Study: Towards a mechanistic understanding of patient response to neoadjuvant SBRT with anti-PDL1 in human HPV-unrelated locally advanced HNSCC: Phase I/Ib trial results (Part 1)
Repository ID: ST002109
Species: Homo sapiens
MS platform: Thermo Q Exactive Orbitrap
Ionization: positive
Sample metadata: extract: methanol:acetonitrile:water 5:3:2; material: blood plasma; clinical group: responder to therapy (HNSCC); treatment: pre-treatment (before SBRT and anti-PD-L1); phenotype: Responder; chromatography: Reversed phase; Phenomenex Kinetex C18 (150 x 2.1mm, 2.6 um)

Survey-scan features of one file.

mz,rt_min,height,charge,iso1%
86.084,2.69,1.2e4,-,-
831.568,2.69,1.2e4,-,-
131.534,2.69,1.2e4,-,-
169.145,2.69,1.1e4,-,-
763.595,2.69,1.0e4,-,-
812.608,2.69,1.0e4,-,-
139.123,2.69,8.6e3,-,-
113.060,2.70,5.5e4,-,-
86.037,2.70,1.1e4,-,-
70.041,2.70,1.1e4,-,-
227.104,2.70,1.0e4,-,-
121.040,2.70,1.0e4,-,-
114.079,2.70,1.0e4,-,-
281.051,2.70,1.0e4,-,-
168.065,2.70,9.9e3,-,-
216.124,2.70,8.4e3,-,-
530.368,2.71,3.2e4,-,-
535.324,2.71,2.6e4,-,-
526.431,2.71,2.6e4,-,-
828.550,2.71,1.6e4,-,-
497.343,2.71,1.1e4,-,-
542.321,2.71,9.8e3,-,-
800.614,2.71,9.5e3,-,-
135.003,2.71,8.3e3,-,-
112.095,2.71,7.6e3,-,-
178.081,2.71,8.7e3,-,-
669.174,2.71,7.8e3,-,-
245.114,2.72,1.2e4,-,-
554.175,2.74,5.2e4,1,41
538.149,2.74,1.1e4,-,-
227.154,2.74,9.0e3,-,-
281.247,2.74,3.2e4,-,-
111.021,2.74,1.1e4,-,-
204.124,2.74,7.2e3,-,-
140.035,2.74,6.8e3,-,-
112.896,2.75,1.5e4,-,-
115.039,2.76,1.1e4,-,-
116.053,2.76,8.9e3,-,-
83.487,2.76,1.8e4,-,-
113.060,2.77,4.0e4,-,-
497.343,2.77,1.2e4,-,-
150.128,2.77,1.0e4,-,-
125.035,2.78,8.8e3,-,-
833.584,2.78,7.2e3,-,-
240.232,2.78,1.1e4,-,-
82.639,2.79,3.6e4,-,-
83.486,2.79,3.5e4,-,-
141.015,2.79,1.7e4,-,-
139.158,2.79,1.7e4,-,-
181.084,2.79,9.3e3,-,-
157.080,2.79,7.7e3,-,-
140.126,2.79,6.7e3,-,-
123.079,2.80,3.6e4,-,-
269.226,2.80,3.5e4,-,-
832.581,2.80,1.8e4,-,-
83.040,2.80,1.8e4,-,-
192.101,2.80,1.4e4,-,-
196.119,2.80,1.3e4,-,-
129.102,2.80,1.3e4,-,-
145.985,2.80,1.3e4,-,-
86.037,2.80,1.2e4,-,-
109.102,2.80,9.6e3,-,-
112.059,2.80,8.8e3,-,-
167.930,2.80,7.1e3,-,-
369.351,2.80,1.7e4,-,-
269.211,2.80,1.5e4,-,-
763.594,2.80,1.2e4,-,-
772.583,2.80,1.2e4,-,-
114.030,2.80,1.0e4,-,-
595.155,2.80,1.0e4,-,-
135.075,2.80,9.5e3,-,-
121.051,2.80,8.8e3,-,-
729.589,2.80,7.1e3,-,-
119.053,2.81,7.3e3,-,-
152.045,2.82,1.2e4,-,-
150.077,2.82,9.6e3,-,-
153.127,2.82,8.5e3,-,-
213.983,2.82,1.0e4,-,-
135.003,2.82,8.5e3,-,-
134.045,2.83,1.1e4,-,-
269.107,2.83,1.0e4,-,-
102.068,2.83,8.8e3,-,-
125.071,2.84,1.7e5,-,-
126.103,2.84,1.3e5,-,-
147.079,2.84,1.5e4,-,-
222.098,2.84,1.3e4,-,-
131.053,2.84,1.2e4,-,-
178.097,2.84,1.2e4,-,-
297.242,2.84,9.9e3,-,-
115.076,2.84,9.5e3,-,-
769.556,2.84,9.2e3,-,-
135.055,2.84,9.1e3,-,-
81.018,2.84,7.6e3,-,-
72.058,2.84,1.1e4,-,-
465.127,2.84,8.4e3,-,-
264.090,2.86,1.9e4,-,-
113.060,2.87,4.1e4,-,-
522.355,2.87,4.0e4,1,32
83.486,2.87,3.4e4,-,-
735.571,2.87,2.7e4,-,-
